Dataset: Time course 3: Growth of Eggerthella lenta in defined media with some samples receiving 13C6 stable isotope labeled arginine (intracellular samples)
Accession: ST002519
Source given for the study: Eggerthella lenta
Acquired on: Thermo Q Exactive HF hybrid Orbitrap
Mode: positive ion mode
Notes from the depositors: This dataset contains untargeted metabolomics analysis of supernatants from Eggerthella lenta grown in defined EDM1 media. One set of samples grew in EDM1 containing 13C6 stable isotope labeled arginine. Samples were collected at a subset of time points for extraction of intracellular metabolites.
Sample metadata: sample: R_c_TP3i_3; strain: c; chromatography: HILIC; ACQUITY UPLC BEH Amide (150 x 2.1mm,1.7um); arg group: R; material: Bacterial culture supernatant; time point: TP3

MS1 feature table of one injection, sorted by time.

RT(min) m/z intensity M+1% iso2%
4.23 278.186 5.8e4 - -
4.23 99.969 4.9e4 - -
4.23 110.522 3.9e4 - -
4.23 193.106 3.9e4 - -
4.24 198.196 8.2e4 - -
4.24 196.187 6.8e4 - -
4.24 144.989 6.6e4 - -
4.24 140.967 5.5e4 - -
4.24 183.001 5.3e4 - -
4.24 158.035 4.2e4 - -
4.24 206.067 4.2e4 - -
4.26 214.064 1.1e5 - -
4.26 509.721 4.5e4 - -
4.26 389.259 4.2e4 - -
4.27 385.124 1.4e5 - -
4.27 214.204 5.1e4 - -
4.27 160.133 5.1e4 - -
4.28 77.039 6.1e5 - -
4.28 141.952 2.5e5 - -
4.28 115.964 8.7e4 - -
4.28 176.960 4.3e4 - -
4.29 144.102 6.0e5 - -
4.29 332.209 5.6e5 - -
4.29 214.070 3.0e5 - -
4.29 214.030 2.8e5 - -
4.29 214.112 2.1e5 - -
4.29 333.201 1.8e5 - -
4.29 196.156 1.3e5 - -
4.29 196.120 7.2e4 - -
4.29 190.123 5.9e4 - -
4.29 394.353 5.0e4 - -
4.29 141.971 4.8e4 - -
4.29 194.118 4.7e4 - -
4.30 130.086 4.4e5 8 -
4.30 196.152 8.7e4 - -
4.30 176.129 8.3e4 - -
4.30 239.149 7.6e4 - -
4.30 182.970 7.1e4 - -
4.30 152.071 5.4e4 - -
4.30 140.966 5.3e4 - -
4.30 229.192 5.2e4 - -
4.30 438.379 4.5e4 - -
4.30 184.134 4.3e4 - -
4.31 197.168 1.2e5 - -
4.31 183.002 5.7e4 - -
4.31 344.228 4.3e4 - -
4.32 96.961 1.3e5 - -
4.32 208.181 1.0e5 - -
4.32 115.964 9.9e4 - -
4.32 215.105 9.9e4 - -
4.32 201.976 5.9e4 - -
4.32 99.969 5.8e4 - -
4.32 245.114 5.3e4 - -
4.32 300.202 5.0e4 - -
4.32 256.300 4.4e4 - -
4.33 198.177 2.9e5 - -
4.33 184.064 5.4e4 - -
4.33 277.860 5.0e4 - -
4.33 318.908 4.7e4 - -
4.34 99.014 6.5e4 - -
4.34 219.048 5.4e4 - -
4.34 117.960 4.0e4 - -
4.35 146.118 4.2e4 - -
4.36 213.207 6.4e4 - -
4.36 200.074 4.6e4 - -
4.37 141.953 2.1e5 - -
4.37 99.969 4.6e4 - -
4.37 336.311 4.5e4 - -
4.39 198.177 2.3e5 - -
4.39 198.196 7.9e4 - -
4.39 144.989 5.9e4 - -
4.40 139.075 6.0e4 - -
4.41 214.978 6.2e4 - -
4.42 60.058 5.8e4 - -
4.43 77.039 6.2e5 - -
4.43 165.103 2.0e5 - -
4.43 215.105 1.1e5 - -
4.43 237.233 9.1e4 - -
4.43 143.090 7.4e4 - -
4.43 196.118 6.6e4 - -
4.43 104.107 6.1e4 - -
4.43 314.014 5.7e4 - -
4.43 178.035 5.4e4 - -
4.43 206.067 4.4e4 - -
4.43 223.054 4.2e4 - -
4.43 337.121 4.0e4 - -
4.43 193.106 3.9e4 - -
4.44 72.081 6.7e5 - -
4.44 304.902 4.8e4 - -
4.44 131.163 4.3e4 - -
4.45 214.067 2.1e5 - -
4.45 441.789 1.6e5 57 -
4.45 196.187 7.8e4 - -
4.45 227.175 6.1e4 - -
4.45 137.999 4.1e4 - -
4.46 101.107 1.3e5 - -
4.47 100.932 3.3e5 - -
4.47 99.014 7.0e4 - -
4.47 275.278 4.9e4 - -
4.47 121.065 4.4e4 - -
